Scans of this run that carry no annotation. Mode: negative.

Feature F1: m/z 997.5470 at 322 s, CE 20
strong (>30%): 997.5481
medium (5-30%): 585.1973 864.5024 865.4970
weak (<5%): 586.1900 674.2585 673.2455 586.2258 587.1968 627.1343 672.2453 513.1772 953.5756 393.3059 572.1826 574.1823 173.8517 878.5417 627.1932 841.9857 601.2250 512.1647 512.1873 865.6602 279.2266

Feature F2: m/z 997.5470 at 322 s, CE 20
strong (>30%): 997.5499
medium (5-30%): 585.1979
weak (<5%): 864.4665 865.5150 586.1755 586.2018 586.4230 587.1849 672.2559 573.1802 672.2247 397.1339 572.2040 602.2665 555.1746 554.1888 995.5776 641.1230 754.7618 599.2448 673.2576 675.2228 524.2768 512.1617 580.6490 865.4467 358.4095 498.2114 583.2343 643.2238 384.0065 541.1887 655.1840 937.6855 601.1929 894.5070

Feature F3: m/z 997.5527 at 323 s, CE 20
strong (>30%): 997.5544
medium (5-30%): 585.1983 586.1998 572.1886 864.5040 674.2547
weak (<5%): 587.2047 865.5046 515.3973 588.2019 512.1738 672.2400 982.3415 910.4615 527.2061 675.2430 513.1809 673.2525 556.9793 673.2028 866.5054 568.1938 986.8466 489.3491 978.8082 158.9726 555.1901 815.9363 454.1638 156.1091 497.1477 988.4158 971.4876 524.1832 644.2361 573.2209

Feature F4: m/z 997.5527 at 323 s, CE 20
strong (>30%): 997.5574
medium (5-30%): 585.1985 586.2133
weak (<5%): 572.2885 864.4999 865.5031 951.5361 689.2908 587.1976 673.2557 866.5004 572.3464 512.2025 513.1580 864.5791 514.1978 794.1332 672.2648 483.2542 156.9904 397.1375 572.1769 952.5151 955.5789 953.5651 587.2305 642.2015 602.2261 814.1224 968.5831 995.5600 936.3936 660.2581 586.1514 603.2112 456.9341

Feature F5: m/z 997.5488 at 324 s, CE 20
strong (>30%): 997.5533
medium (5-30%): 585.1941 586.2019 864.5062 864.4578
weak (<5%): 279.2394 587.1851 514.1749 572.1881 865.4960 602.2346 674.2314 556.1871 866.4708 325.3333 673.2684 928.5666 555.1975 862.3220 584.1904 591.7726 600.2301 154.9059 573.1420 951.5553 609.1799 135.9445 292.8929 847.4799 721.0340 654.4738 630.2418 527.2040 601.2226 934.3979 557.1823

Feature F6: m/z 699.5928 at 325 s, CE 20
strong (>30%): 666.6084 369.3445 654.5981
medium (5-30%): 309.3220 368.3525 628.8685 654.6254 242.2116 284.2782 152.9930 323.3273 410.3585 412.3957 245.9391 476.2925 424.3903

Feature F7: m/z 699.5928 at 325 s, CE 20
strong (>30%): 666.5951
medium (5-30%): 351.3181 424.3694 281.2446 369.3262 152.9930 412.3972 437.2560 323.3286 666.3729 365.3473 281.1981 355.3202 364.3694 368.3542 369.3456 424.4157 648.5860

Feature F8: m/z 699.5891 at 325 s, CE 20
strong (>30%): 666.5922 654.6060 672.5655 666.6176
medium (5-30%): 369.3368 682.5997 129.0685 265.2315 412.3581 283.2481 683.6153 695.4670 152.9954 230.7621 281.2360 681.6492 436.2462 680.8842 244.8156 269.2488

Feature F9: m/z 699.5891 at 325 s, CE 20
strong (>30%): 666.6051 679.4105
medium (5-30%): 496.5106 370.3356 284.2597 412.3759 387.8394 323.3372 544.0084 369.3270 323.3098 265.2152
weak (<5%): 666.4058

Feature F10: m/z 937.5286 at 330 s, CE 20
strong (>30%): 937.5253 541.2123
medium (5-30%): 542.2133 526.1893 892.5167 891.5169 527.2035 540.2036 612.2177
weak (<5%): 543.1967 893.5284 613.2054 563.6346 528.1824 613.2415 664.0698 468.1844 595.2240 615.2543 527.1667 539.1823 614.2369 615.2207 890.4681

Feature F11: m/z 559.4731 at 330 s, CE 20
strong (>30%): 125.0256 559.4668 515.4830
medium (5-30%): 126.0255 126.0322 449.4811 473.4487

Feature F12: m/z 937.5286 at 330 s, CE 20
strong (>30%): 937.5354 541.2106
medium (5-30%): 526.1861 542.2126 892.5189 527.1827 613.2303 612.2275 538.2190 891.4999 543.1938
weak (<5%): 528.1864 540.2006 893.5203 539.2075 891.5427 543.2273 537.2155 614.2238

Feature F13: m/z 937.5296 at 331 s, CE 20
strong (>30%): 937.5298
medium (5-30%): 541.2056 526.1857 542.2148 540.1956 891.5334 892.5341 527.1880 613.2321
weak (<5%): 543.2123 612.2260 893.5258 509.1891 614.2392 539.1980 615.2349 922.1614 528.1898 555.2405

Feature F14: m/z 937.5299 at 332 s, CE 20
strong (>30%): 937.5338 541.2053
medium (5-30%): 526.1876 542.2142 527.1852 540.2009 891.5306 612.2252 613.2310
weak (<5%): 543.2107 893.5215 614.2325 892.5239 528.1910

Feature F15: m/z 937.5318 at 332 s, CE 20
strong (>30%): 937.5298 541.2087
medium (5-30%): 526.1891 542.2104 891.5225 540.1992 527.1906 892.5359 613.2303
weak (<5%): 543.2072 612.2168 614.2282 893.5286 528.1873 539.1913 555.2236

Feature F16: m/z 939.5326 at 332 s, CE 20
strong (>30%): 939.5310 937.5319
medium (5-30%): 541.2068 542.2110 543.2108 526.1872 892.5209 527.1906 528.1852 613.2292 540.2023 893.5312 614.2249
weak (<5%): 539.2031 544.2125 894.5349 612.2224 615.2468 542.0748 484.2001

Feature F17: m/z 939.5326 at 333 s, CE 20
strong (>30%): 939.5314 937.5285
medium (5-30%): 542.2130 541.2072 543.2112 527.1902 892.5323 526.1839 540.1974 613.2238
weak (<5%): 528.1852 614.2239 893.5269 544.2054 612.2162 615.2322 894.5436 891.5229

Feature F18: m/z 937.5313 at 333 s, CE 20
strong (>30%): 937.5319
medium (5-30%): 541.2079 526.1877 542.2113 612.2196 891.5243 540.2045 892.5325 613.2332
weak (<5%): 527.1875 543.2100 528.1765 893.5284 614.2432

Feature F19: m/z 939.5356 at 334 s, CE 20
strong (>30%): 939.5375 937.5297
medium (5-30%): 541.2071 542.2075 543.2107 527.1893 526.1838 892.5303 893.5328 540.1958 613.2239 614.2313 528.1859 612.2296
weak (<5%): 615.2269 891.5451 544.2182 894.5309 537.2117

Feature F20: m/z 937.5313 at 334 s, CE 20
strong (>30%): 937.5323
medium (5-30%): 541.2084 542.2112 526.1862 527.1846 540.1985 891.5204 543.2089 892.5259
weak (<5%): 613.2370 612.2230 893.5331 536.1884 614.2315 528.1868 539.2001 537.2057

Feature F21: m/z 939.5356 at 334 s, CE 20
strong (>30%): 939.5334 937.5257 541.2071
medium (5-30%): 542.2100 527.1961 543.2133 526.1862 892.5292 612.2172 544.2001 893.5302 528.1860 614.2306
weak (<5%): 891.5140 613.2253 540.2015 615.2371

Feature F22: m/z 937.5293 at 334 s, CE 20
strong (>30%): 937.5314 541.2056
medium (5-30%): 526.1836 542.2129 891.5302 527.1877 540.1990 613.2278 543.2057 892.5254
weak (<5%): 612.2270 614.2386 893.5253 528.1868 539.1990 563.2039

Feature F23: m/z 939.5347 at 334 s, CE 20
strong (>30%): 939.5356 937.5273 542.2105
medium (5-30%): 541.2079 543.2078 527.1876 526.1851 892.5275 613.2263 614.2243 528.1884 893.5319 540.1966
weak (<5%): 544.2155 529.1808 615.2334 612.2222 891.5297

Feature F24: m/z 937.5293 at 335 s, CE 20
strong (>30%): 937.5283
medium (5-30%): 541.2116 542.2118 526.1873 527.1884 891.5281 892.5291
weak (<5%): 612.2190 540.1935 613.2255 543.2085 528.1860 614.2265 893.5376 556.2119 595.2147 483.1967

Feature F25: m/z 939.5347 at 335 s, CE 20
strong (>30%): 939.5292 937.5353 541.2028
medium (5-30%): 542.2095 543.2132 526.1820 540.1984 527.1877 892.5314 614.2253 613.2238 528.1803 893.5377 544.2113
weak (<5%): 615.2249 891.5231 539.1857 541.3170

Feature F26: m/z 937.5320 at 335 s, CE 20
strong (>30%): 937.5327
medium (5-30%): 541.2101 542.2134 526.1863 540.2024 543.2112 891.5215 612.2233 527.1866
weak (<5%): 892.5370 893.5310 614.2412 613.2343 537.2101 528.1962 563.1894 615.2334 539.1894

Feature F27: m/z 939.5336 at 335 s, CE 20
strong (>30%): 939.5346 937.5305 541.2101 542.2094
medium (5-30%): 543.2110 526.1887 527.1965 528.1963 892.5343 613.2242 893.5198 614.2306
weak (<5%): 612.2285 540.2007 527.1565 615.2214 891.5288 544.2138 894.5381 539.2014 527.1209 278.9863

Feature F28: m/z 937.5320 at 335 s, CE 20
strong (>30%): 937.5322 541.2076
medium (5-30%): 542.2090 526.1829 543.2128 540.2033 612.2250 527.1860
weak (<5%): 892.5253 891.5308 613.2199 614.2250 893.5296 539.1920 528.1900 538.2310

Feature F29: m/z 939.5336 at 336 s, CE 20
strong (>30%): 939.5321 937.5305 541.2059
medium (5-30%): 542.2121 526.1887 543.2156 527.1879 613.2285 892.5186 528.1879 893.5170 614.2280 540.2051 544.2051
weak (<5%): 612.2180 894.5240 539.1967 615.2427 529.2000 891.5150

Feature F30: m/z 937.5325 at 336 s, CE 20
strong (>30%): 937.5301
medium (5-30%): 541.2062 542.2092 526.1874 540.2015 527.1827 543.2067 891.5202
weak (<5%): 613.2222 612.2186 892.5225 893.5203 528.1909 614.2227 539.1936 615.2297 616.1912 541.1413 528.1545

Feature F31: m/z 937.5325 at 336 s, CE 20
strong (>30%): 937.5309
medium (5-30%): 541.2076 526.1802 542.2104 527.1870 891.5270 540.1945
weak (<5%): 612.2245 613.2306 892.5276 528.1870 614.2273 893.5217 543.1994

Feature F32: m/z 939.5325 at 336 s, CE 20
strong (>30%): 939.5401 937.5289
medium (5-30%): 541.2067 542.2141 543.2095 526.1840 527.1888
weak (<5%): 540.2056 892.5240 613.2194 614.2156 544.1989 612.2174 528.1714 891.5173 894.5480 527.1639 893.5318 834.5209 544.2326 538.2410 914.4427

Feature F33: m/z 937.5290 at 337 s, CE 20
strong (>30%): 937.5296 541.2013
medium (5-30%): 542.2127 526.1834 891.5263 892.5269 540.1946 543.2106 613.2205 612.2207
weak (<5%): 527.1962 614.2343 528.1967 536.2018 539.1882 527.2201

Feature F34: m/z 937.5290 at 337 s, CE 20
strong (>30%): 937.5283 541.2116
medium (5-30%): 542.2132 526.1819 892.5287 543.2104 540.1920 612.2245 891.5145 527.1964 893.5074
weak (<5%): 613.2188 613.2505 527.1445 483.2003 614.2451 614.2111 544.2103 538.2511

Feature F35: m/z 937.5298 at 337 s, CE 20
strong (>30%): 937.5288
medium (5-30%): 541.2060 542.2120 526.1877 891.5220 892.5264 614.2310
weak (<5%): 527.1827 893.5098 920.7469 891.9503 613.2227 537.1957 921.2932 543.2144 540.2039 528.1857 612.2187 580.2048 537.2181 615.2417 214.1696 678.3534 527.4004 670.0972 539.1913

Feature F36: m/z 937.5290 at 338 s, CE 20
strong (>30%): 937.5356
medium (5-30%): 541.2170 526.1823 540.2025 543.2229 612.2286 542.2184 891.5311 614.2398 613.2323
weak (<5%): 539.2339 892.4988 484.2234 537.2231 615.2622 528.1810 536.2007 510.1703 469.1676 893.5122 830.5964 581.2047 551.2023 306.0018 881.6281 496.1946 186.9913 580.1660 862.6680

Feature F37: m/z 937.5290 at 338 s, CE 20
strong (>30%): 937.5326
medium (5-30%): 541.2134 526.1788 543.1978 542.2195 891.5410 527.1856
weak (<5%): 540.1914 542.1901 613.2386 893.5065 893.5793 484.1978 467.1820 541.4216 892.5496 614.2296 614.2630

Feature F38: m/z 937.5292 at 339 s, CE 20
strong (>30%): 937.5341 541.2126
medium (5-30%): 526.1977 527.1738 542.2067 612.2305 540.2014 543.2163 891.5414
weak (<5%): 613.2107 488.4819 892.5203 635.6201 613.2583 517.1259 580.3895 595.2233 539.2137 528.1061 734.5410 528.1890 481.2012 569.2582 546.2112 528.2761 580.1859 293.6983

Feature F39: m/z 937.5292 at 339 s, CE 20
strong (>30%): 937.5342
medium (5-30%): 541.2086 526.1800 612.2453 542.2059 580.1841
weak (<5%): 614.2601 892.5012 526.1462 910.6566 542.2380 540.1816 467.1879 510.1783 537.2233 542.3940 543.2150 529.1902 536.6646 553.2003 509.1743 891.5333 510.2300 599.2292 893.5665 911.9844 934.6517

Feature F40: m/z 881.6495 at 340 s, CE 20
strong (>30%): 398.2227

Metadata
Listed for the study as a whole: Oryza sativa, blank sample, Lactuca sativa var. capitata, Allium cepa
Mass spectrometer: Waters Xevo G2 Q-Tof
Run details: tissue: leaf, stem base; organism: Lactuca sativa var. capitata; growth med: soil (promix and vermiculite); cultivar: Okayama saradana
Dataset: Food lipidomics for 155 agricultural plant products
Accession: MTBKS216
